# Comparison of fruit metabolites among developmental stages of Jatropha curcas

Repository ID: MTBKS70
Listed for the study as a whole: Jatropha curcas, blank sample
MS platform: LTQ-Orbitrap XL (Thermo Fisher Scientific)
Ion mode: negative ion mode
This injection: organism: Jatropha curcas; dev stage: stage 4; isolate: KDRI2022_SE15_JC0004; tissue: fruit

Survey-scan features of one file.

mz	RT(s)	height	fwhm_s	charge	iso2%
745.500	2574	1.0e5	270	-	-
962.496	2579	2.6e5	991	-	-
485.274	2581	1.1e5	12	-	-
529.300	2583	7.6e4	16	-	-
416.088	2586	1.1e5	116	-	-
1323.648	2590	7.8e4	64	-	-
1050.290	2591	1.6e5	97	-	-
444.921	2593	1.0e5	14	-	-
551.297	2602	1.2e5	12	-	-
864.429	2604	2.1e5	9	1	-
375.293	2616	1.5e5	14	-	-
199.040	2618	7.6e4	14	-	-
963.499	2625	1.5e5	325	-	-
1322.647	2634	1.4e5	555	-	-
1319.647	2636	2.8e5	258	-	-
750.535	2637	5.2e5	491	-	-
295.227	2637	1.3e5	9	-	-
719.484	2639	3.2e5	478	-	-
480.969	2639	9.2e4	12	-	-
590.052	2641	7.6e4	126	-	-
544.964	2643	8.5e4	19	-	-
561.326	2644	1.9e5	11	1	-
549.256	2644	1.1e5	19	-	-
595.287	2646	1.6e5	21	1	-
199.039	2650	7.6e4	35	-	-
452.277	2652	4.0e5	16	1	-
207.051	2652	1.3e5	57	-	-
1449.789	2655	3.1e5	808	-	-
1136.658	2671	7.7e4	11	-	-
1098.641	2673	7.7e4	19	-	-
381.264	2689	9.4e4	12	-	-
751.538	2692	1.3e5	313	-	-
758.343	2692	9.1e4	35	1	-
152.996	2694	9.4e4	27	-	-
435.250	2698	5.1e5	42	1	-
199.038	2698	7.5e4	83	-	-
867.432	2703	9.5e4	27	-	-
483.271	2705	2.8e5	35	-	-
410.238	2705	1.6e5	50	-	-
554.300	2705	8.1e4	32	-	-
